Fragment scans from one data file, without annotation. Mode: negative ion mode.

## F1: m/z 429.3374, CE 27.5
429.3376 100
69.2520 2

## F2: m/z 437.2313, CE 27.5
59.0138 100
96.9600 33
61.9882 32
322.9097 31
386.3259 31
87.0450 29
239.0865 29
367.3618 27

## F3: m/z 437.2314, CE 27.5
96.9601 100
61.9882 39
59.0138 31
401.1151 29
88.9883 26
128.8776 25
79.9574 22
126.8561 21
126.8818 20
218.1504 18

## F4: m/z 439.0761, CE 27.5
96.9603 100
96.9696 49
78.9591 24
79.9575 2

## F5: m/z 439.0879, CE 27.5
96.9697 100
78.9591 50
96.9602 37

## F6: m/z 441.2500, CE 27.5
59.0139 100

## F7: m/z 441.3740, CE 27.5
441.3738 100

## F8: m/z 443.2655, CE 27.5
59.0139 100
443.2698 13
291.1973 5
309.2060 3
371.2594 2
381.2789 2
209.1189 2
61.9883 2
365.2458 2

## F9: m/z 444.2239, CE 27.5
61.9884 100
96.9602 68
59.0138 43
317.7267 6
61.0181 4
57.0346 4
150.0042 4
82.8865 4

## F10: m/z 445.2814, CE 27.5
59.0139 100
311.2223 11
152.9960 10
78.9591 7
427.2878 6
96.9604 6
61.9884 2
297.0406 2
96.9698 2

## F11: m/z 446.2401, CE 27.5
61.9884 100
327.0513 48
357.0622 25
285.0409 17
59.0138 15
299.0569 12
297.0402 12
133.0296 9
298.0482 9
78.9590 8
96.9605 7
152.9956 7
339.0501 5
284.0328 4
211.1350 4
311.0563 4
71.0138 3
175.0396 3
387.2019 2
125.0254 2
163.0041 2

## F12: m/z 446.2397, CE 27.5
61.9884 100
59.0139 64
152.9959 54
78.9591 52
327.0511 27
96.9603 26
149.0012 14
357.0611 12
299.0562 8
312.2269 6
285.0406 5
297.0404 5
133.0297 5
311.2230 4
410.1506 4
96.9696 4
284.0326 3
298.0469 3
60.0171 3
313.2394 3
429.0793 3
431.1030 2
89.0243 2
112.9856 2
171.0071 2
158.9246 2

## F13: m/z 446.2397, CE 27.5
61.9884 100
59.0139 64
152.9959 54
78.9591 52
327.0511 27
96.9603 26
149.0012 14
357.0611 12
299.0562 8
312.2269 6
285.0406 5
297.0404 5
133.0297 5
311.2230 4
410.1506 4
96.9696 4
284.0326 3
298.0469 3
60.0171 3
313.2394 3
429.0793 3
431.1030 2
89.0243 2
112.9856 2
171.0071 2
158.9246 2

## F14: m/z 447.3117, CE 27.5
447.3163 100
327.0512 37
403.3242 25
357.0621 17
285.0407 16
152.9960 12
59.0139 10
299.0558 10
297.0409 9
133.0296 8
78.9593 8
298.0483 6
96.9603 5
284.0332 4
404.3277 4
328.0556 2
339.0508 2
311.0564 2
211.1343 2
61.9883 2
429.0824 2
358.0645 2
175.0402 1
71.0138 1
65.0032 1
70.9829 1
109.0294 1
163.0037 1
286.0452 1
313.2361 1
201.0199 1
385.3139 1
121.0296 1
161.0237 1
165.0197 1
429.3038 1

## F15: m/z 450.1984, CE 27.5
61.9884 100
59.0139 4
276.0957 3
173.0458 2

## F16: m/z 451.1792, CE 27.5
115.9209 100
116.9287 67
172.9549 36
99.9260 27
71.0139 9
100.9339 4
451.1786 4
117.9288 3
96.9604 2
315.2703 2

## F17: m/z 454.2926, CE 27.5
61.9883 100
59.0139 6
233.1554 3

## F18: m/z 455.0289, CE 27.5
116.9287 100
115.9209 23
99.9259 12
455.0290 7
117.9290 5
59.0138 4
411.0393 3
369.0284 3
351.0172 3
96.9601 2
71.0139 2

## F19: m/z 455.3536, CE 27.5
455.3549 100
407.3334 1
411.3275 1

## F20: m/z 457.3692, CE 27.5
457.3698 100
69.9553 1
83.0504 1

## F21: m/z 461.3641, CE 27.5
461.3655 100
96.9603 11
443.3509 5
60.9930 2
399.3666 2
107.0508 2
343.3021 2
345.3160 1
151.0404 1
417.3391 1
425.3438 1
431.7693 1
151.0763 1
276.8323 1
79.9576 1
343.2369 1

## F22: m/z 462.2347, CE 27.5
61.9884 100
59.0139 7
258.0855 5
257.0818 3
96.9604 3
243.0623 3
78.9593 2
242.0589 2

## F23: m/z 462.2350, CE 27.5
61.9883 100
78.9591 4
59.0138 4
152.9958 2

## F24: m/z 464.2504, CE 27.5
61.9884 100
152.9959 9
78.9592 7
59.0138 4
96.9604 3

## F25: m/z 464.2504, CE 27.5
61.9884 100
152.9958 4
59.0139 3
404.2090 3
78.9592 3
96.9605 3

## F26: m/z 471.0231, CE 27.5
116.9287 100
99.9260 8
191.0564 5
391.0123 5
117.9290 5
109.0296 4
153.0199 4
59.0139 3
120.9965 2
173.0453 2
85.0295 2
93.0346 2

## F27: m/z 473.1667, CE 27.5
175.0402 100
160.0168 87
473.1724 77
193.0507 52
267.0723 41
134.0376 39
59.0139 33
132.0218 20
71.0139 19
265.0720 19
87.0089 18
101.0246 15
223.0611 14
89.0245 11
149.0247 10
164.0480 10
113.0246 9
206.0583 8
221.0826 8
431.1565 8
235.0612 7
73.0295 6
191.0355 6
205.0500 6
190.0268 6
176.0445 6
85.0297 5
295.0828 5
149.0607 4
269.1023 4
119.0351 4
161.0213 4
161.0453 3
325.0930 3
237.0763 3
250.0486 3

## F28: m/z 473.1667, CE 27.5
175.0401 100
160.0168 87
59.0139 68
267.0723 64
193.0506 51
134.0376 43
71.0139 33
101.0246 31
87.0089 24
265.0720 23
132.0218 21
113.0246 18
149.0245 17
223.0611 16
89.0246 16
431.1561 15
164.0484 15
85.0297 14
73.0295 12
161.0456 12
269.1039 12
83.0139 10
206.0581 9
190.0272 9
221.0825 9
205.0505 8
235.0617 7
191.0350 6
311.1137 6
105.0194 5
99.0090 5
176.0441 5
125.0247 5
161.0229 4
163.0402 4
237.0767 4

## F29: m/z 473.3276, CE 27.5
473.3251 100
109.0660 77
429.3374 56
357.3166 36
385.3477 15
411.3273 12
69.0346 7
107.0504 5
430.3417 5
358.3188 4
305.2497 3
110.0692 2
317.2832 2
355.2992 2
383.3305 2
386.3497 2
59.0137 2

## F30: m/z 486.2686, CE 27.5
337.2177 100
88.0406 54
486.2695 12
338.2208 9
187.1132 3
83.0505 3
163.1131 3
309.2219 2
147.0818 2
149.0972 2

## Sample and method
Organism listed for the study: Phyllostachys edulis
Mass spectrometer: Q Exactive
Study: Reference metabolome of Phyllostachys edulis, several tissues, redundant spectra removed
